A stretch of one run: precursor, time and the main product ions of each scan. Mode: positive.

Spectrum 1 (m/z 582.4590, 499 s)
98.1062 65
135.1133 71
137.1544 93
142.0823 57
177.1136 71
210.1023 78
255.2682 53
283.1701 52
283.2713 69
287.2053 56
308.9130 61
310.9253 48
311.2619 65
323.8944 56
327.2159 70
329.7415 52
380.2637 48
383.3596 100
388.8635 57
393.2861 49
397.2978 65
402.2703 73
421.3379 60
447.2362 51
456.7285 58
498.4288 55
511.4097 55
539.3298 52
539.3713 70
560.7333 56
563.4150 48
565.4592 56
566.4201 52
567.4425 61
574.4679 56
579.4404 64

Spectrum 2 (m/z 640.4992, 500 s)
125.0973 45
163.0772 20
177.1162 39
184.8879 37
194.8885 22
203.1501 33
221.0823 38
233.1730 30
239.0993 39
254.9634 31
271.2421 28
276.8167 24
283.2035 35
311.2268 28
313.2537 39
342.1660 22
344.7671 24
349.2182 21
351.2495 26
357.1796 30
403.3316 30
426.8980 37
437.1783 28
439.3299 30
441.2886 26
452.6548 29
493.8724 20
495.3314 29
499.8856 21
525.0446 32
538.0425 37
588.4989 29
605.4451 22
638.4723 41
638.5238 23
640.4988 100

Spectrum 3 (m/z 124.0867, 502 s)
99.5409 29
124.0868 100

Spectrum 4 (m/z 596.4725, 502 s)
97.0596 36
101.0980 45
107.0908 41
117.0940 58
127.0818 43
166.0917 55
189.1179 35
196.8612 45
197.1095 38
210.0822 45
219.1241 35
249.1406 28
311.2585 56
334.2330 30
340.3006 33
358.1572 30
359.0343 32
359.9163 42
362.1865 30
419.9115 31
425.2895 29
433.3587 42
444.2355 38
455.2725 28
471.2359 38
490.6528 33
535.3531 30
536.4346 32
543.3725 42
545.1766 33
559.4162 38
565.3940 39
582.4863 36
583.2206 48
594.4167 33
596.4695 100

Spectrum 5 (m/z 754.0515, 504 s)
113.0764 50
184.8923 40
205.1414 44
214.1502 44
243.1805 39
251.1058 64
281.2501 44
288.8689 47
307.7474 72
311.1500 67
317.1646 53
325.1553 39
329.8249 58
345.2512 41
347.2709 42
353.2385 42
357.7813 54
401.2626 100
413.3141 42
423.3202 46
425.2529 56
428.4195 55
441.3315 39
495.3141 59
496.1773 46
530.4615 47
590.4639 40
627.9763 47
667.7633 42
750.5494 40
751.5263 43
751.5685 54
752.0823 67
752.4880 45
752.5239 46
754.0488 63

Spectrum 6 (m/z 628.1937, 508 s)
137.9147 20
149.0424 28
167.0526 24
168.0526 20
208.0447 18
209.0322 17
216.1829 17
223.0644 63
224.0640 38
225.0447 34
241.0835 20
250.9643 20
253.1610 22
253.2180 18
273.1779 18
281.2538 21
285.0071 33
285.2418 20
297.0848 34
299.0642 40
307.2074 17
355.0714 72
356.0714 18
357.0708 20
357.1466 18
371.1006 100
372.1026 31
373.1007 32
429.0881 21
430.0864 23
445.1201 67
446.1164 23
447.1069 22
483.3188 19
595.4708 17
626.4855 21

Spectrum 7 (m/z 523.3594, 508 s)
115.1117 19
115.1299 19
132.0966 28
135.0997 17
140.9050 18
172.9690 18
173.1573 20
174.1633 16
181.9537 21
184.8883 18
186.1474 20
195.0278 17
203.1420 25
209.1213 15
214.1591 24
215.1378 22
216.1098 19
229.1416 16
301.2160 25
312.2908 16
314.9596 20
321.2281 20
381.3283 17
427.3755 15
428.3130 23
429.2722 19
429.3051 24
459.1202 16
461.3720 19
487.4137 16
509.3969 17
513.3593 22
520.3636 15
521.3444 100
521.3773 17
523.3555 44

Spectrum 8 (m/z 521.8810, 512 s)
81.0314 51
90.8746 23
115.1108 60
117.0928 34
124.0855 23
135.0995 24
151.0193 26
159.1509 26
173.1528 100
174.1420 26
175.1360 23
185.1306 37
213.1679 26
214.1572 44
233.1732 23
243.1855 41
247.1334 22
247.1928 36
249.2133 22
269.7140 30
270.2218 21
272.1860 27
272.7012 47
287.1752 29
291.2252 33
301.2197 26
313.1987 34
328.2633 25
381.3462 21
397.7539 26
423.3364 27
505.3253 23
510.8976 22

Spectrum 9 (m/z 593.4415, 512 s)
95.0838 89
102.0657 51
109.0852 56
117.0919 54
124.0811 75
133.0830 54
198.1464 62
231.1831 61
232.1210 53
251.2884 52
265.1706 52
293.2847 49
317.7099 45
337.3187 45
371.3349 62
378.8038 58
421.2366 50
424.2981 61
425.3553 46
425.8228 65
428.2959 53
444.2953 56
445.2795 50
458.8171 65
461.7643 53
473.4351 54
481.3271 45
527.0876 57
551.1203 48
567.1777 49
584.9516 62
585.0562 56
585.4291 100
586.4177 66
591.4296 51
591.4633 49

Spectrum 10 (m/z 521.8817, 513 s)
81.0304 26
111.0792 23
115.1109 72
116.1131 26
117.0933 79
143.1080 21
173.1534 100
174.1551 24
185.1371 34
191.1685 21
205.0275 27
214.1549 24
215.1602 26
216.9169 26
231.1935 27
241.2036 25
243.1799 34
244.1580 31
253.1481 24
269.7184 28
271.7141 21
272.1985 25
273.2137 40
282.2812 21
298.7401 30
301.2226 24
312.3064 26
337.0960 24
395.3195 22
429.2676 22
504.3586 22
521.8844 24

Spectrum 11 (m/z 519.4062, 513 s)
95.0878 26
102.0999 28
115.1101 77
117.0920 44
141.1291 19
171.1045 27
173.1541 100
174.1631 21
175.1562 23
185.1369 23
186.0414 20
191.1657 21
193.1471 29
206.7961 22
214.1624 28
217.1102 26
243.1783 22
251.1814 21
252.8698 24
272.2091 23
291.2287 25
327.7486 29
355.0417 23
358.2741 29
387.2778 31
389.2717 20
445.3091 23
454.7513 22
457.3154 22
463.3806 28
465.3604 23
476.7675 21
482.3922 26
511.3877 28
513.8678 25
517.3526 25

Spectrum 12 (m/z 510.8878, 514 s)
97.0655 56
115.1127 47
169.2037 58
173.1597 45
175.1438 50
189.0470 42
231.1983 75
233.1976 56
279.2334 40
307.9079 42
327.8170 35
329.3196 38
334.2006 32
381.2882 30
381.3387 30
381.3852 47
397.7779 53
421.2491 61
427.7902 40
429.2841 38
437.5322 53
465.7329 31
467.3474 40
469.3796 47
471.8147 40
479.3798 34
482.3616 39
482.8158 46
487.3781 32
489.7949 48
493.4136 31
494.4386 25
500.6954 69
509.2815 40
509.3623 100

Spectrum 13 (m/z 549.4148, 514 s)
89.0608 78
113.1356 49
119.0880 45
127.1469 57
133.0874 63
145.0503 53
155.0995 47
177.1106 100
183.0600 46
190.0569 46
210.1141 54
212.1273 45
232.1342 72
243.1465 51
246.0628 58
276.1532 63
280.0080 45
283.1805 56
295.2047 46
295.6933 45
318.1851 54
341.3380 46
353.7992 45
377.8103 56
378.2974 56
415.2666 80
417.2438 98
423.1158 52
511.3833 45
532.3863 45
540.8988 96
541.4031 80
541.8965 79
543.3813 81
543.8945 82
549.4184 51

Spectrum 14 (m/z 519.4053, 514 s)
81.0368 73
85.1005 55
101.0961 61
102.9010 75
115.0744 55
117.0911 51
141.1244 56
155.0984 66
164.1046 74
173.1526 100
174.1578 51
175.1315 72
176.1445 66
177.1085 65
185.1315 87
200.1214 56
203.1702 72
227.2016 54
241.2098 59
262.8773 60
266.1655 60
272.2042 67
291.2627 58
293.0806 62
298.7436 72
336.7676 65
347.2744 71
381.3309 57
390.2293 70
457.3410 51
481.4033 54
483.3969 57
497.1875 71
504.4345 55
511.3878 70
513.3749 52

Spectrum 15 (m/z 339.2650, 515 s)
85.0400 100
97.1047 80
191.1438 80
208.9142 51
256.2764 48
259.8627 70
265.0963 41
266.1899 62
292.9207 51
293.2780 56
309.2523 8
312.1573 97
323.3119 77
337.0960 72

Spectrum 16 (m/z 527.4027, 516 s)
80.9509 40
83.0879 42
89.0601 77
102.0699 36
133.0846 80
151.0926 36
195.1079 50
221.1356 40
232.1293 36
232.1603 43
237.1575 36
241.1448 38
271.2520 37
274.1738 38
276.1548 49
287.1919 40
311.2690 40
338.1075 39
339.2911 54
355.8022 37
358.2663 47
384.2351 35
384.7257 50
392.7467 36
393.2516 39
395.2347 43
395.7343 37
402.2863 42
468.1468 35
510.3779 40
518.8830 100
519.3884 77
519.8933 75
521.8747 46
525.2816 37
527.4054 78

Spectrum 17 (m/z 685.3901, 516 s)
102.0958 23
133.0852 14
141.1762 15
149.0591 23
150.0631 23
155.1043 14
175.1455 26
183.1083 22
186.8584 23
210.0851 15
210.1312 18
235.1321 18
252.1367 24
267.1164 17
267.1554 13
285.1607 21
286.9090 19
317.1679 16
365.7744 17
369.3569 25
384.7427 14
391.2625 22
400.7885 17
439.7135 15
455.3362 18
469.2916 14
483.3528 21
505.3900 16
527.3522 18
539.3438 14
565.6871 14
577.6266 17
586.4657 15
636.7892 17
641.2819 15
685.3903 100

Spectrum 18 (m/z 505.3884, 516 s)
89.0588 49
99.1170 44
133.0828 74
141.1621 37
149.0227 41
149.0624 36
166.0866 54
190.9073 39
221.1445 37
230.1504 44
243.1493 44
254.1452 49
263.1544 49
270.2518 42
274.1935 45
298.1595 34
329.6874 35
341.3429 36
362.2773 43
362.7202 79
363.8113 53
370.7306 54
373.3026 35
374.2173 45
375.1986 36
377.8023 37
378.2970 35
380.2676 55
424.3021 44
477.8442 49
487.7991 43
489.8217 39
496.8709 39
497.3832 100
499.3881 44
499.8502 39

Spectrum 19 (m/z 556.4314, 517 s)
95.0856 21
107.0844 19
123.1151 25
133.0988 17
137.1348 17
142.0892 20
149.0200 25
163.1532 16
172.1354 15
175.1532 20
181.0853 15
196.1336 16
208.8850 17
211.0223 16
231.2085 21
234.1817 18
249.1528 16
250.2554 24
262.1810 17
278.2040 17
290.2045 21
297.2569 19
308.2200 47
320.2586 15
330.2070 17
334.2737 31
343.7634 15
352.9016 18
401.1821 17
470.3078 21
483.2910 17
493.7216 17
500.6810 17
520.4444 15
554.4047 22
556.4372 100

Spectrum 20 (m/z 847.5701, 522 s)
100.0871 4
101.0620 7
133.0921 9
164.9153 5
251.0395 7
281.2544 5
285.0097 5
343.7787 5
348.1826 4
352.1034 7
353.1860 5
360.7315 5
363.7963 4
381.3035 5
387.3519 5
408.3618 5
413.2730 10
415.8275 4
420.3394 5
439.7386 6
445.3214 6
457.2216 5
457.2899 100
458.2941 36
459.3008 9
460.3062 5
461.2432 5
491.6838 6
569.6422 6
582.6160 6
715.0520 5
715.4933 5
751.0192 5
767.5179 5
844.5872 5
845.6019 5

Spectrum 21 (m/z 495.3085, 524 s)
90.9732 23
105.0353 34
106.9674 25
109.0998 30
111.0792 21
149.0616 26
162.9073 32
181.1205 28
190.9074 30
191.1410 26
209.1469 35
221.0116 21
224.1703 29
244.8512 28
268.8804 26
269.2414 22
284.8186 24
296.1378 30
319.8005 26
327.2269 27
329.8140 26
342.7145 24
346.7820 21
361.7480 28
367.0341 28
367.2093 23
430.0834 24
452.4099 27
471.3268 34
475.4141 23
477.4231 24
480.3334 29
493.3075 24
493.3917 22
493.4195 25
495.3057 100

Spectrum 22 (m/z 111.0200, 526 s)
107.5170 100

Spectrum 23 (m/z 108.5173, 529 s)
90.9599 53
91.5752 10
98.0137 33
108.5195 100

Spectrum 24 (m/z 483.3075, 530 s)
82.9466 11
85.0985 14
140.0682 11
147.1189 15
148.9790 10
153.0537 10
156.9742 8
163.9059 9
168.0342 12
175.7880 5
187.1492 10
198.8101 10
200.8643 11
205.1981 7
208.9168 7
242.8487 8
268.8117 8
271.2291 6
271.7794 11
286.9965 11
297.2607 8
302.7976 9
316.9059 6
329.3734 9
352.8497 14
382.0451 7
397.8211 10
436.3641 5
448.1280 12
458.1443 3
464.3307 8
465.5094 10
480.3199 11
480.4319 12
481.3487 11
483.3077 100

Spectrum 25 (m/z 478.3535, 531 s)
85.1040 28
89.0645 34
105.0328 22
106.0380 21
107.9710 25
125.1240 26
149.0589 83
157.0863 19
158.9630 21
159.1235 22
168.0394 15
171.8593 16
233.1761 23
237.8958 22
242.8549 14
251.2316 16
263.1253 17
267.8804 17
269.2454 18
270.8625 26
285.2815 20
285.8157 23
295.2643 100
296.2670 34
297.2779 17
317.2812 19
323.2972 21
337.1140 21
341.9749 19
346.0085 21
401.1189 14
435.3763 18
461.3369 20
475.3140 15
476.3591 24
478.3571 20

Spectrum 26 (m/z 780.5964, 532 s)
101.0948 27
108.0887 37
115.1119 49
117.0875 30
133.0829 24
143.1067 30
159.1360 23
173.1540 43
177.1136 26
180.9732 26
223.9529 23
231.1981 25
243.1555 31
250.1960 25
252.8506 25
278.7152 33
291.2149 27
293.1654 36
299.2657 26
311.2269 26
330.2796 49
337.1030 24
342.7768 31
413.0592 30
477.2750 25
480.3853 26
485.2996 31
496.9831 25
503.3095 25
538.0518 24
583.6863 24
612.3716 25
710.9061 25
711.8976 24
778.6051 24
780.5898 100

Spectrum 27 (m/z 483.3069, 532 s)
82.9483 8
90.9750 7
99.1268 12
125.1328 8
167.1360 10
170.9404 5
181.9505 8
184.8932 10
190.8934 8
209.1495 8
219.2122 9
242.8547 8
264.8467 5
266.1099 10
276.8265 8
283.1800 8
289.2132 6
312.8455 7
314.8564 9
334.4109 4
348.3270 12
348.9357 6
365.1584 10
369.7809 7
381.3264 14
417.3730 9
424.7031 5
428.2255 4
435.3697 10
436.3555 7
436.3970 12
447.0973 12
447.4336 12
480.3632 7
481.3571 5
483.3074 100

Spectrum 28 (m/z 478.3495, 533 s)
82.9863 16
111.0832 15
149.0596 100
150.0584 34
163.0771 18
164.0840 20
181.9425 18
190.9016 10
197.2350 17
205.1382 19
213.1445 12
233.2306 14
251.9188 11
257.9079 18
281.2463 21
295.2607 65
295.7954 8
296.2708 19
297.3222 21
298.2691 11
309.8814 12
339.3256 15
344.8149 16
347.0889 8
347.1963 13
348.4049 12
348.6907 10
352.7972 15
361.8609 15
377.3114 9
392.7736 9
434.8535 6
435.3594 17
461.3324 17
462.3192 9
476.3805 13

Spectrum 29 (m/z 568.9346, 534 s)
95.0896 17
102.0978 15
115.1132 62
116.8446 17
117.0905 61
121.0986 15
140.0659 21
173.1540 100
175.1379 16
185.1298 19
186.1253 19
192.1535 16
231.1947 24
232.1858 18
233.7410 15
234.1698 18
235.7339 23
237.2554 18
243.1772 19
252.2724 22
269.7170 18
273.1970 22
280.2594 30
293.9147 20
296.9078 15
307.2451 17
308.2530 15
314.2713 16
365.2900 22
413.3016 16
463.3630 20
463.4186 16
482.3725 17
527.9914 17
537.4156 17
549.4505 15

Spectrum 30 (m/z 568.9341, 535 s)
95.0859 47
115.1135 100
116.1130 34
117.0907 73
167.9212 30
173.1593 33
175.1351 72
185.1398 32
205.1929 39
219.2063 30
231.1593 30
231.1917 55
233.1807 66
234.0304 39
264.2662 33
270.2255 30
272.1963 31
280.2715 37
289.2332 61
291.9929 31
297.2456 48
299.2495 35
309.2737 34
311.2591 30
313.1946 30
328.1306 38
328.1666 39
342.7554 30
364.3052 30
369.2507 54
406.9096 33
447.7040 33
458.1283 34
533.4619 45
553.5179 69
567.3822 35

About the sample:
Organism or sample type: Homo sapiens
Instrument: maXis
Sample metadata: method: C18 positive ESI, maXis Q-TOF; treatment: common beauty products applied; clinical group: healthy; time: week 6.5; material: skin swab, Face
Dataset: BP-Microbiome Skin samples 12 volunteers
